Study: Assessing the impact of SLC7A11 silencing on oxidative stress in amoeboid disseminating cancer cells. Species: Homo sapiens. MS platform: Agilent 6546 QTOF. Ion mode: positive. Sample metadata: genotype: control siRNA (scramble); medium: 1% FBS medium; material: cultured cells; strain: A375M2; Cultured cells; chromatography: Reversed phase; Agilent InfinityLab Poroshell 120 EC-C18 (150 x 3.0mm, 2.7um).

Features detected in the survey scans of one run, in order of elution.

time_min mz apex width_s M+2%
9.38 808.741 3.2e3 15 -
9.38 818.701 2.7e3 58 -
9.38 306.888 2.7e3 13 -
9.38 1022.658 2.5e3 65 -
9.39 245.135 3.5e3 9 -
9.39 319.171 3.2e3 6 -
9.39 414.865 2.6e3 83 -
9.39 396.830 2.5e3 14 -
9.41 552.860 3.9e3 10 -
9.43 206.929 5.9e3 7 -
9.43 786.753 3.7e3 10 -
9.43 314.877 3.5e3 49 -
9.43 354.862 2.6e3 11 -
9.44 786.779 3.3e3 17 -
9.44 846.708 2.6e3 44 -
9.44 612.790 2.6e3 9 -
9.44 824.697 2.6e3 5 -
9.46 824.715 4.9e3 91 -
9.46 510.826 3.2e3 90 -
9.46 366.857 2.9e3 35 -
9.46 550.881 2.9e3 27 -
9.46 518.801 2.8e3 7 -
9.46 921.990 2.8e3 9 -
9.46 940.746 2.5e3 46 -
9.48 497.255 4.3e3 9 -
9.48 808.750 3.7e3 56 -
9.48 414.857 3.6e3 17 -
9.48 616.828 3.2e3 42 -
9.48 358.881 2.7e3 56 -
9.48 780.765 2.6e3 10 -
9.49 664.719 3.2e3 68 -
9.49 959.961 3.0e3 48 -
9.49 534.761 2.9e3 60 -
9.49 436.824 2.9e3 86 -
9.53 959.959 2.7e3 19 -
9.54 453.208 3.8e3 5 -
9.54 298.882 3.5e3 26 -
9.54 197.127 2.6e3 4 -
9.56 376.904 5.4e3 35 -
9.56 225.903 4.7e3 7 -
9.58 356.892 2.8e3 64 -
9.59 440.860 6.5e3 202 -
9.61 378.214 6.0e3 4 -
9.61 421.166 3.1e3 7 -
9.61 129.946 2.8e3 27 -
9.61 638.809 2.7e3 25 -
9.61 868.676 2.7e3 53 -
9.63 669.489 6.2e3 5 -
9.63 134.099 5.4e3 9 -
9.63 786.768 4.7e3 90 -
9.63 352.338 4.1e3 102 -
9.63 512.782 3.3e3 13 -
9.63 376.842 3.0e3 73 -
9.63 818.700 3.0e3 64 -
9.63 676.756 2.7e3 10 -
9.63 921.991 2.7e3 12 -
9.64 558.185 6.3e3 9 -
9.64 321.873 4.1e3 12 -
9.64 250.179 4.0e3 6 -
9.64 363.198 2.7e3 6 -
9.64 354.859 2.7e3 56 -
9.64 922.022 2.6e3 19 -
9.66 428.841 6.0e3 14 -
9.66 541.280 3.3e3 11 -
9.66 686.699 2.6e3 28 -
9.66 432.820 2.6e3 65 -
9.68 824.709 4.0e3 26 -
9.68 824.728 3.7e3 18 -
9.68 119.946 3.3e3 18 -
9.68 466.775 2.8e3 96 -
9.69 220.922 4.3e3 15 -
9.69 840.685 4.2e3 19 -
9.69 786.773 3.7e3 12 -
9.69 304.874 2.8e3 13 -
9.69 391.884 2.5e3 58 -
9.71 642.736 4.5e3 83 -
9.71 594.840 4.5e3 58 -
9.71 185.892 3.5e3 19 -
9.71 436.820 3.2e3 65 -
9.73 198.962 4.6e3 78 -
9.73 126.127 4.1e3 65 -
9.73 462.843 3.8e3 58 -
9.73 434.859 3.7e3 14 -
9.73 213.109 3.5e3 7 -
9.74 148.970 6.4e3 66 -
9.74 497.234 4.5e3 4 -
9.74 510.829 3.3e3 11 -
9.74 289.161 3.2e3 16 -
9.74 280.862 3.1e3 130 -
9.76 770.806 2.8e3 79 -
9.76 459.278 2.7e3 4 -
9.76 890.658 2.6e3 46 -
9.78 396.885 5.7e3 12 -
9.78 156.080 3.5e3 9 -
9.78 780.759 3.3e3 11 -
9.78 634.764 2.5e3 6 -
9.79 478.808 4.7e3 241 -
9.81 122.913 3.1e3 48 -
9.81 332.859 2.7e3 6 -
9.81 220.944 2.7e3 6 -
